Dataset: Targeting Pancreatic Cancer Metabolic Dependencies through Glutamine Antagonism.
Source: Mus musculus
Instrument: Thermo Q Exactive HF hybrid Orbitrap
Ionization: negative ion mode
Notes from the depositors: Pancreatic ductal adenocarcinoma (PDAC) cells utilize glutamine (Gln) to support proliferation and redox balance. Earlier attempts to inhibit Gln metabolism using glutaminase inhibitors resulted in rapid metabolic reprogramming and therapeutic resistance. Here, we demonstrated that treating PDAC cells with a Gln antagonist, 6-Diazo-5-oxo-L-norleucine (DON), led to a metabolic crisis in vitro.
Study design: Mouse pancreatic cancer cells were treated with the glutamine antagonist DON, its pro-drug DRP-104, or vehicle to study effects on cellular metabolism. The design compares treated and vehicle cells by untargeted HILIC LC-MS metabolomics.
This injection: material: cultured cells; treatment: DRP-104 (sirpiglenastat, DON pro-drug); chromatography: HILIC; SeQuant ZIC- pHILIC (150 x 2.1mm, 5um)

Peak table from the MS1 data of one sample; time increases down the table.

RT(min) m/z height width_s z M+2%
0.12 156.040 2.0e5 5 - -
0.12 95.979 2.0e5 6 - -
0.12 136.039 2.0e5 10 - -
0.12 127.050 1.9e5 4 - -
0.12 110.023 1.9e5 5 - -
0.14 114.933 2.6e6 4 - -
0.14 157.122 2.5e6 12 1 -
0.14 93.000 2.0e6 13 - -
0.14 162.959 4.3e5 7 - -
0.14 228.931 2.2e5 9 - -
0.17 219.175 2.1e6 9 1 -
0.17 93.033 5.9e5 13 - -
0.17 215.009 2.1e5 8 - -
0.20 165.040 3.9e5 9 - -
0.26 91.021 5.8e6 17 - -
0.26 92.020 2.3e5 12 - -
0.28 74.990 6.0e5 13 - -
0.39 83.024 5.0e5 29 - -
0.39 92.024 2.7e5 29 - -
0.44 132.055 1.0e6 17 1 -
0.44 109.039 7.1e5 29 - -
0.44 145.051 6.2e5 15 1 1
0.44 121.051 4.6e5 19 - -
0.44 91.029 4.1e5 21 - -
0.44 133.051 3.0e5 7 - -
0.44 131.035 2.9e5 6 - -
0.44 171.066 2.7e5 6 - -
0.44 120.055 2.5e5 7 - -
0.44 163.061 2.5e5 17 - -
0.44 118.040 2.4e5 6 - -
0.44 105.045 2.1e5 7 - -
0.44 159.066 2.1e5 6 - -
0.77 106.040 5.1e6 43 1 1
0.77 107.035 1.9e6 41 1 -
0.77 82.040 2.2e5 13 - -
1.35 106.040 2.1e5 10 - -
1.44 194.868 2.0e5 72 - -
1.61 172.957 3.9e5 108 - -
1.79 105.935 4.6e5 101 - -
1.81 107.933 2.0e5 77 - -
2.01 128.009 2.6e6 121 - -
2.04 135.970 5.0e5 121 - -
2.10 170.996 3.4e5 76 1 -
2.17 123.901 5.8e5 59 - -
2.21 788.542 1.1e6 37 - -
2.21 786.526 3.6e5 28 - -
2.24 465.304 3.6e6 14 1 2
2.24 393.768 5.1e5 19 2 -
2.24 760.510 4.6e5 28 1 11
2.27 885.547 1.8e6 22 1 -
2.27 773.532 1.0e6 17 1 10
2.31 485.281 1.2e6 14 1 4
2.31 887.562 9.9e5 31 1 -
2.31 365.341 9.5e5 18 1 -
2.31 861.546 8.8e5 26 1 15
2.31 883.531 6.0e5 19 1 -
2.31 747.516 4.7e5 22 1 -
2.31 819.515 4.0e5 15 1 29
2.31 745.500 3.7e5 17 1 -
2.31 859.531 3.6e5 22 1 -
2.31 857.515 2.5e5 21 1 -
2.31 771.515 2.0e5 15 1 -
2.34 114.935 1.2e6 19 - -
2.34 367.357 6.9e5 20 1 -
2.34 339.326 4.4e5 24 1 -
2.38 165.040 2.1e6 13 - -
2.38 239.059 1.4e6 14 - -
2.38 223.027 1.0e6 14 - -
2.38 534.487 7.6e5 20 - -
2.38 337.310 4.7e5 24 1 -
2.38 313.077 4.1e5 14 1 15
2.38 116.933 3.9e5 67 - -
2.41 336.326 1.7e6 20 1 2
2.41 311.295 6.1e5 26 1 -
2.41 310.282 5.2e5 28 - -
2.41 281.332 4.8e5 10 - -
2.41 121.851 1.9e5 8 - -
2.45 283.348 5.2e5 31 1 -
2.45 415.341 3.8e5 31 1 20
2.45 333.279 2.8e5 22 1 -
2.45 293.179 2.5e5 10 - -
2.45 889.575 2.1e5 39 - -
2.45 77.996 2.0e5 8 - -
2.48 341.305 3.5e6 33 1 -
2.48 307.263 1.7e6 26 - -
2.48 343.321 1.6e6 28 1 -
2.48 536.503 1.3e6 30 1 4
2.48 331.263 5.3e5 24 1 -
2.48 792.536 3.9e5 62 1 23
2.48 646.612 3.4e5 54 1 -
2.48 417.357 2.7e5 22 1 14
2.48 535.491 2.7e5 22 - -
2.48 121.852 2.5e5 6 - -
2.48 287.237 2.3e5 24 1 -
2.48 77.997 2.1e5 12 - -
2.48 77.974 2.0e5 8 - -
2.51 283.263 4.2e7 27 1 1
2.51 305.248 4.2e6 24 1 -
2.51 309.279 3.7e6 26 - -
2.51 327.232 9.9e5 26 1 4
2.51 281.162 7.7e5 14 1 -
2.51 325.183 7.7e5 22 1 -
2.51 281.335 7.2e5 20 - -
2.51 316.293 6.8e5 33 - -
2.51 329.248 5.0e5 26 1 -
2.51 820.568 5.0e5 187 1 17
2.51 789.545 4.8e5 41 1 8
2.51 339.199 3.8e5 28 1 -
2.51 644.596 3.6e5 42 1 -
2.51 295.263 3.5e5 24 1 -
2.51 846.583 3.5e5 139 - -
2.51 818.552 3.4e5 46 1 -
2.51 297.152 3.0e5 18 - -
2.51 285.221 2.8e5 30 1 -
2.51 121.831 2.7e5 8 - -
2.51 121.875 2.5e5 8 - -
2.51 722.510 2.4e5 44 1 -
2.51 77.998 2.3e5 20 - -
2.54 281.248 4.5e7 27 1 -
2.54 303.232 9.6e6 24 1 -
2.54 374.244 6.1e6 27 1 2
2.54 279.232 2.8e6 23 1 -
2.54 265.147 9.6e5 20 1 5
2.54 311.168 7.4e5 24 1 -
2.54 283.176 7.2e5 26 1 -
2.54 283.179 6.2e5 14 1 -
2.54 277.184 2.5e5 18 - -
2.54 77.975 2.3e5 10 - -
2.57 106.040 4.4e6 10 - -
2.57 389.326 7.9e5 35 1 -
2.57 281.164 7.8e5 14 1 -
2.57 269.248 6.9e5 23 1 -
2.57 267.232 6.8e5 23 1 -
2.57 121.832 2.9e5 16 - -
2.57 308.267 2.8e5 26 - -
2.57 256.160 2.7e5 18 - -
2.57 77.998 2.5e5 9 - -
2.57 297.242 2.3e5 25 1 -
2.57 121.854 2.0e5 23 - -
2.57 253.144 2.0e5 24 - -
2.61 255.232 8.2e7 23 1 1
2.61 315.290 4.5e6 36 - -
2.61 305.175 6.5e5 19 1 -
2.61 241.216 5.0e5 22 - -
2.61 509.286 3.4e5 30 1 -
2.61 313.274 2.9e5 33 1 -
2.64 253.217 1.1e7 23 1 -
2.64 301.216 3.2e5 23 1 -
2.64 121.877 2.5e5 12 - -
2.64 621.302 2.5e5 28 - -
2.67 227.201 9.0e6 20 1 1
2.67 281.161 5.7e5 8 - -
2.67 256.309 2.7e5 20 - -
2.67 121.855 2.5e5 14 - -
2.67 339.253 2.3e5 22 1 -
2.67 277.144 2.3e5 17 - -
2.67 77.998 2.0e5 17 - -
2.67 77.999 1.9e5 8 - -
2.70 293.175 1.0e7 17 1 1
2.70 599.318 1.3e6 35 1 6
2.70 221.154 7.5e5 17 1 -
2.70 597.302 6.4e5 33 1 -
2.70 524.297 6.2e5 37 - -
2.74 236.105 1.3e6 13 1 -
2.74 522.282 9.6e5 26 1 -
2.74 255.160 9.5e5 15 - -
2.74 199.169 7.0e5 15 1 -
2.74 225.185 2.1e5 19 - -
2.77 204.088 1.1e6 11 1 6
2.77 309.170 5.3e5 16 1 -
2.77 293.020 4.9e5 11 - -
2.80 571.286 2.5e5 29 - -
2.83 171.138 7.4e5 13 - -
2.83 462.297 2.8e5 36 1 -
2.85 188.110 6.9e5 11 1 -
2.85 236.078 6.7e5 11 1 7
2.85 582.339 4.8e5 37 1 -
2.85 329.189 3.6e5 12 1 -
2.85 464.313 2.8e5 41 1 -
2.85 409.235 2.4e5 30 1 -
2.85 435.250 2.1e5 39 1 -
2.85 584.354 1.9e5 38 - -
2.88 157.122 4.6e6 12 1 -
2.88 556.324 5.6e5 34 1 -
2.88 480.308 3.2e5 38 1 -
2.88 542.344 1.9e5 35 - -
2.90 478.292 4.7e5 33 1 -
2.90 311.185 3.0e5 13 1 -
2.90 333.197 2.1e5 14 1 -
2.92 165.040 9.7e5 11 - -
2.92 452.277 2.0e5 30 1 -
2.92 269.967 1.9e5 13 - -
2.95 114.935 6.3e5 31 - -
2.95 94.996 2.0e5 10 - -
3.00 143.106 7.2e5 11 1 -
3.00 106.040 5.2e5 6 - -
3.00 107.035 1.9e5 6 - -
3.02 436.282 7.3e5 34 - -
3.02 353.232 3.1e5 13 1 -
3.05 116.927 4.6e5 16 - -
3.07 182.009 4.3e5 12 1 -
3.09 242.176 5.6e5 11 1 -
3.15 129.091 2.3e5 9 - -
3.28 398.146 7.7e6 7 1 1
3.28 237.124 3.8e5 42 1 -
3.31 248.973 1.2e6 10 1 -
3.31 116.927 6.1e5 6 - -
3.31 129.054 5.6e5 6 - -
3.31 115.075 4.4e5 6 - -
3.36 113.006 2.5e5 4 - -
3.40 229.935 3.4e5 12 - -
3.43 112.984 1.1e7 16 1 -
3.43 68.995 2.6e6 16 1 -
3.47 106.040 3.2e5 5 - -
3.47 112.963 2.2e5 8 - -
3.57 106.040 3.0e5 5 - -
3.60 125.899 3.5e5 17 - -
3.66 166.015 2.5e5 8 - -
3.68 74.990 3.1e5 83 - -
3.79 165.978 7.6e7 15 1 9
3.79 134.006 5.7e5 28 1 3
3.79 166.978 4.7e5 15 1 89
3.79 132.866 3.2e5 16 - -
3.87 166.016 1.2e6 6 1 11
3.91 806.589 2.2e5 296 - -
4.17 353.048 3.4e5 24 1 3
4.22 106.040 3.9e5 15 - -
4.27 114.935 5.0e5 173 - -
4.40 116.927 4.8e5 12 - -
4.45 121.039 1.7e6 20 1 -
4.56 106.040 8.0e5 5 - -
4.56 107.035 2.8e5 5 - -
4.60 245.093 1.4e6 38 1 -
4.71 125.899 3.4e5 152 - -
5.37 133.991 4.9e5 17 1 2
5.63 111.019 2.1e6 16 1 -
5.68 135.970 4.3e5 230 - -
5.85 134.046 7.3e5 22 1 -
6.05 132.867 2.2e5 109 - -
6.09 87.008 2.6e5 18 1 -
6.18 219.106 3.0e5 21 1 -
6.28 218.103 3.2e6 25 - -
6.28 106.040 3.2e5 5 - -
6.28 108.055 3.2e5 18 1 -
6.31 152.045 6.1e5 19 1 -
6.39 298.093 4.8e5 20 1 -
6.46 119.993 3.1e6 16 1 8
6.55 110.997 2.1e5 6 - -
6.65 111.040 4.5e5 15 1 -
6.70 306.057 6.8e5 23 1 -
6.70 495.116 5.1e5 16 1 4
6.70 327.023 4.1e5 12 1 26
6.70 110.998 3.5e5 5 - -
6.70 265.043 2.4e5 21 1 -
6.70 243.130 1.9e5 12 1 -
6.72 111.019 1.7e7 22 1 -
6.72 243.062 1.1e7 22 1 1
6.72 487.131 1.4e6 14 1 2
6.72 82.953 1.4e6 14 - -
6.72 279.038 1.2e6 23 1 -
6.72 84.950 4.6e5 14 - -
6.72 200.055 2.0e5 18 1 -
6.75 110.997 4.4e5 19 1 -
6.75 110.023 2.1e5 18 - -
6.75 242.994 1.9e5 11 1 -
6.78 372.079 4.6e5 36 - -
6.78 111.040 4.3e5 14 - -
6.80 281.035 2.9e5 22 1 -
6.83 408.140 9.1e5 14 1 2
6.83 139.006 3.2e5 39 - -
6.83 170.020 2.5e5 42 - -
6.83 242.992 2.0e5 19 1 -
6.85 164.071 5.1e6 18 1 -
6.85 418.167 5.3e5 16 1 1
6.87 174.098 3.7e6 19 - -
6.89 128.009 3.8e6 68 - -
6.92 111.040 2.6e5 10 - -
6.94 379.099 2.2e5 13 1 -
7.00 135.030 6.3e6 19 1 -
7.02 157.012 2.0e5 14 1 -
7.09 89.008 2.1e5 9 - -
7.13 71.013 2.3e5 15 - -
7.15 91.039 9.4e5 14 1 -
7.15 89.038 2.6e5 7 - -
7.21 89.023 1.0e7 19 1 -
7.21 186.112 1.9e5 15 - -
7.25 89.008 3.0e5 8 - -
7.28 89.038 3.0e5 10 1 -
7.30 169.097 2.1e5 32 1 -
7.32 89.039 2.6e5 15 1 -
7.38 166.053 4.0e6 468 - -
7.40 130.086 8.2e6 18 1 -
7.40 137.103 4.0e6 18 - -
7.42 172.957 4.7e5 20 - -
7.42 170.996 3.9e5 57 - -
7.49 105.935 4.4e5 191 - -
7.51 357.088 5.0e5 18 1 4
7.51 125.899 2.2e5 27 - -
7.64 266.995 3.3e5 12 1 -
7.64 267.154 2.9e5 10 1 -
7.66 128.061 3.8e5 12 - -
7.69 267.073 1.9e7 19 1 -
7.69 134.048 4.1e5 18 - -
7.71 128.034 1.5e7 21 1 -
7.71 135.030 3.8e6 20 1 -
7.71 330.068 1.1e6 15 1 1
7.76 128.008 3.6e5 9 - -
7.76 266.994 3.3e5 16 - -
7.76 267.151 3.1e5 19 1 -
7.80 128.060 2.6e5 12 - -
7.82 150.920 2.0e5 16 - -
7.84 146.965 1.6e6 21 - -
7.87 273.075 2.0e5 19 - -
7.89 296.073 9.9e5 16 1 1
7.93 128.009 5.2e5 12 - -
8.12 148.043 1.5e6 16 1 1
8.12 203.082 1.1e6 18 1 -
8.14 203.067 3.9e5 15 1 2
8.14 132.867 2.0e5 45 - -
8.16 154.056 2.4e6 16 - -
8.19 126.018 9.2e5 16 1 -
8.19 144.029 8.3e5 16 1 -
8.23 146.045 2.2e6 17 1 -
8.36 126.904 3.3e5 17 - -
8.40 172.957 1.1e6 38 - -
8.42 154.946 4.8e5 31 - -
8.46 242.078 4.4e5 16 1 -
8.53 170.056 1.4e6 14 - -
8.56 344.021 2.0e5 14 - -
8.62 151.025 3.1e6 14 1 1
8.62 243.062 4.8e5 12 1 -
8.62 127.075 4.0e5 17 - -
8.62 125.899 2.3e5 72 - -
8.64 171.065 1.5e6 20 1 -
8.68 404.141 3.0e5 10 1 -
8.73 150.041 6.3e5 15 1 -
8.82 170.020 3.1e5 25 - -
8.84 296.073 3.3e6 17 1 1
8.91 143.045 1.1e7 19 1 -
8.91 233.077 7.1e6 19 1 1
8.91 125.034 1.7e6 19 1 -
8.91 115.050 1.3e6 19 1 -
8.91 87.055 2.5e5 17 - -
8.93 362.095 2.5e6 26 1 -
8.93 269.054 8.3e5 23 1 23
8.93 165.027 2.0e5 16 - -
8.95 128.009 5.9e6 68 1 -
8.95 139.006 2.6e5 133 - -
9.00 143.076 2.0e5 10 - -
9.02 116.070 5.4e6 17 1 -
9.02 122.084 2.6e6 17 - -
9.11 282.084 3.8e6 17 1 1
9.26 114.055 4.9e6 15 1 -
9.26 120.069 1.8e6 15 - -
9.45 125.899 2.7e5 35 - -
9.54 391.153 2.3e5 16 1 -
9.57 180.066 6.1e6 18 1 -
9.57 393.149 4.1e5 13 1 -
9.57 202.048 3.2e5 18 1 -
9.57 383.121 2.4e5 13 1 -
9.59 190.093 4.4e6 17 - -
9.59 354.031 5.1e5 15 1 4
9.59 364.058 3.2e5 15 - -
9.65 205.082 2.1e5 16 1 -
9.71 170.996 5.3e5 136 - -
9.82 154.946 9.0e5 45 - -
9.84 172.957 1.9e6 50 - -
9.84 245.113 2.9e5 18 1 -
9.88 76.969 9.9e5 222 1 1
9.92 135.029 1.5e6 17 1 -
9.97 105.935 5.3e5 148 - -
10.01 107.933 2.4e5 142 - -
10.06 245.043 3.9e6 13 1 1
10.10 164.038 1.4e6 12 - -
10.14 211.001 5.7e6 13 1 1
10.21 129.018 1.9e5 20 - -
10.23 165.018 2.4e5 81 1 -
10.25 95.979 1.9e5 85 1 -
10.33 125.898 9.7e5 11 - -
10.36 181.071 7.7e6 18 1 1
10.36 123.901 1.4e6 13 - -
10.36 203.053 3.0e5 10 1 -
10.41 371.136 1.4e6 11 1 1
10.41 370.139 2.4e5 11 - -
10.45 165.039 1.9e5 12 - -
10.47 360.086 2.0e5 8 1 -
10.49 217.048 1.6e7 12 1 36
10.51 134.864 2.5e6 49 - -
10.54 208.934 5.2e6 24 - -
10.54 285.045 3.0e6 8 1 1
10.54 210.931 2.2e6 13 - -
10.54 245.043 1.4e6 13 1 24
10.54 136.862 6.6e5 27 - -
10.54 284.048 5.1e5 8 - -
10.54 209.933 3.7e5 13 - -
10.54 363.021 2.8e5 11 - -
10.56 308.098 2.5e6 11 1 1
10.56 286.911 1.7e6 21 - -
10.56 275.053 5.4e5 26 - -
10.56 288.908 5.2e5 21 - -
